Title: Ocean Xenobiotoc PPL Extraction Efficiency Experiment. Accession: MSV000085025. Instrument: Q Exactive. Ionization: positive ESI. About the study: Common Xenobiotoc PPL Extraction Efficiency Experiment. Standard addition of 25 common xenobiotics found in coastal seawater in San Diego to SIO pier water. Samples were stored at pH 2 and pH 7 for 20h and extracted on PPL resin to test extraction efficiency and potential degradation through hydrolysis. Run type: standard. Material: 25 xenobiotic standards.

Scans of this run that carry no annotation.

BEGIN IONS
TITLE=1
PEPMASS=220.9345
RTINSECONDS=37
80.9484 81
82.9455 90
90.9772 999
100.0246 46
161.0963 154
165.0547 96
174.9385 35
175.1119 57
179.1067 86
179.9810 91
192.9496 34
193.1219 33
197.9919 46
203.1071 55
END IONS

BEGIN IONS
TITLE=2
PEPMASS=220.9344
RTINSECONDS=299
90.9772 999
137.0597 17
147.0807 17
147.1169 14
161.0961 113
165.0547 86
174.9853 27
175.1116 32
179.1068 63
203.1066 22
END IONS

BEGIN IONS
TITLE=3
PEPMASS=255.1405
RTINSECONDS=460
83.0610 25
84.0641 12
91.0330 50
108.0559 17
109.0593 11
116.0279 11
125.0824 17
126.0862 11
156.0337 11
198.0808 527
199.0837 999
END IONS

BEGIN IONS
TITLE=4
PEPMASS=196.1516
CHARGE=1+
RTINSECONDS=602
75.0267 47
79.0216 54
81.0705 211
87.0629 44
89.0423 72
91.0579 999
93.0370 112
105.0734 157
107.0527 198
113.9639 115
114.0736 65
145.1044 48
173.1357 567
196.1519 80
END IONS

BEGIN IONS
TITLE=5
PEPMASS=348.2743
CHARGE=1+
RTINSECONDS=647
80.9485 54
89.0604 29
131.1071 33
151.0966 43
185.1535 344
238.2558 21
259.9751 23
304.2610 999
309.2289 25
309.7269 30
332.0083 23
END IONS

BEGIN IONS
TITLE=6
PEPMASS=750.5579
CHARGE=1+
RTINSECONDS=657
85.1017 79
172.8120 17
199.2100 15
251.0479 17
309.6859 28
309.7192 26
327.0781 550
327.1165 30
450.2735 21
453.2185 283
527.6490 18
579.3598 360
705.4999 999
END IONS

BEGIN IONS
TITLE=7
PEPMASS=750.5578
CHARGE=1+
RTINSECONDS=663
77.9078 14
85.1018 80
91.9507 18
251.0475 14
327.0777 549
453.2177 314
475.9220 14
579.3596 381
705.4999 999
END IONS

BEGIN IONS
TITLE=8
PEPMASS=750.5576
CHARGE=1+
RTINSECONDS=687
85.1017 112
251.0468 15
327.0778 658
453.2188 363
579.3599 425
705.5003 999
END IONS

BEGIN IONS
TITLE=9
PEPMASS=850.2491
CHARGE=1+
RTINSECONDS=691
91.0580 599
149.0451 150
167.0558 165
223.0629 209
225.0430 247
268.9778 93
281.0508 100
285.0094 576
299.0619 530
355.0698 999
359.0283 506
371.0995 220
373.0809 88
429.0896 170
END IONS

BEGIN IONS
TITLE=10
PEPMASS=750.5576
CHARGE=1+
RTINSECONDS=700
85.1017 82
251.0475 11
327.0778 579
453.2184 356
579.3597 408
705.5001 999
707.5064 14
END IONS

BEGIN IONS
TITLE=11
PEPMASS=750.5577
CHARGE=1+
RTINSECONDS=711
85.1017 104
251.0471 10
327.0779 559
453.2188 342
579.3598 387
581.3698 10
705.5003 999
707.5026 18
END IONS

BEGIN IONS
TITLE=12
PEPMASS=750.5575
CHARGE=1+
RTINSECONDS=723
85.1017 118
251.0481 17
327.0778 612
453.2184 355
454.2219 10
579.3591 406
705.5001 999
707.5020 38
END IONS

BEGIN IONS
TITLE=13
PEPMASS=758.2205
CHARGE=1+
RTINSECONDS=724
91.0579 330
149.0449 247
167.0554 309
221.0843 129
225.0428 203
239.0949 225
281.0507 170
285.0095 101
299.0615 999
344.9765 168
355.0694 139
359.0284 395
415.0363 150
429.0885 116
END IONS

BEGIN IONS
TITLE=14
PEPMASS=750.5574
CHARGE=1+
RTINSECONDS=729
85.1017 109
251.0478 16
327.0777 616
328.0824 13
453.2188 319
454.2212 10
579.3597 366
705.5002 999
707.5085 40
END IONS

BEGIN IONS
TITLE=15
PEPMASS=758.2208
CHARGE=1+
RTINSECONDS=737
91.0579 345
149.0448 286
167.0554 350
221.0842 123
225.0428 231
239.0948 216
281.0508 166
285.0092 102
299.0615 999
344.9761 172
355.0695 143
359.0281 363
415.0364 152
429.0889 113
END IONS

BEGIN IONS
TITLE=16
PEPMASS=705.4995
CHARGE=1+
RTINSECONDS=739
85.1017 198
251.0466 27
327.0778 999
453.2188 495
579.3596 541
705.4999 786
END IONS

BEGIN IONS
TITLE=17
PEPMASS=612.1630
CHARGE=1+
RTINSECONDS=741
91.0579 132
223.0635 360
225.0430 328
227.0220 79
268.9776 33
281.0502 178
283.0312 65
285.0100 148
297.0821 133
299.0616 999
303.0189 26
355.0697 528
371.1033 24
373.0801 73
END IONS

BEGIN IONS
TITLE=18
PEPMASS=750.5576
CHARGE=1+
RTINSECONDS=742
85.1017 96
251.0468 15
327.0777 500
328.0846 13
453.2183 302
579.3594 348
581.3696 12
705.4999 999
707.5061 42
END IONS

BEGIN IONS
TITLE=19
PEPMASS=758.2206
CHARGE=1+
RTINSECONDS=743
91.0580 341
149.0449 176
167.0554 355
221.0849 119
225.0428 247
239.0943 209
281.0518 151
285.0098 105
299.0612 999
344.9776 162
355.0686 140
359.0274 341
415.0368 136
429.0874 123
END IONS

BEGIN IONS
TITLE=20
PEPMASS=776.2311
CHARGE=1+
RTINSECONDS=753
91.0579 576
149.0447 145
167.0554 175
223.0636 306
225.0427 260
268.9792 109
281.0512 128
285.0095 578
299.0615 776
355.0697 999
359.0281 522
371.1010 289
373.0820 83
429.0883 183
END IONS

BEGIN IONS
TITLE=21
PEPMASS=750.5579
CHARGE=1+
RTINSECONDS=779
82.0633 11
85.1018 109
87.0923 40
111.0438 12
251.0453 14
327.0779 628
328.0814 18
387.0375 11
453.2187 324
579.3593 418
581.3679 16
688.4842 13
705.5002 999
707.5044 42
END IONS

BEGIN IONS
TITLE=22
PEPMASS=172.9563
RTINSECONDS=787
80.9931 24
90.9037 160
97.0081 31
99.0037 155
104.0090 53
108.9140 21
113.9641 14
122.0194 837
131.9299 153
132.0036 455
145.0352 49
149.9404 313
150.0141 999
172.9564 30
END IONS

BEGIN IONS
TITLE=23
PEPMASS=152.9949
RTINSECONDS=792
79.9971 60
88.0048 96
88.9529 240
89.0025 765
98.0077 251
100.0148 132
101.0115 105
111.9687 999
112.0182 196
117.9598 255
129.9790 237
130.0167 69
135.9702 140
140.9752 83
END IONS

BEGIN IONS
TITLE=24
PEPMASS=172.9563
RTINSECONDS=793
90.9038 139
97.0082 31
99.0037 144
104.0090 44
113.9638 23
122.0195 803
125.9641 20
131.9299 134
131.9511 22
132.0037 415
145.0349 36
149.9405 261
149.9602 47
150.0142 999
END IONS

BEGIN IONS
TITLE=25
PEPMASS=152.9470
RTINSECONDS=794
79.9976 40
88.0046 48
88.9529 214
89.0025 451
98.0077 171
100.0148 81
102.0224 49
111.9687 999
112.0182 73
117.9599 212
129.9790 201
130.0168 81
135.9702 100
140.9754 63
END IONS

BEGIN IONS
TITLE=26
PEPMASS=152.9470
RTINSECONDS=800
88.0049 45
88.9529 240
89.0025 349
98.0076 113
102.0223 78
107.0012 49
107.0859 47
111.9686 999
117.9599 135
129.9789 209
130.0168 181
135.0803 38
135.9706 69
140.9758 43
END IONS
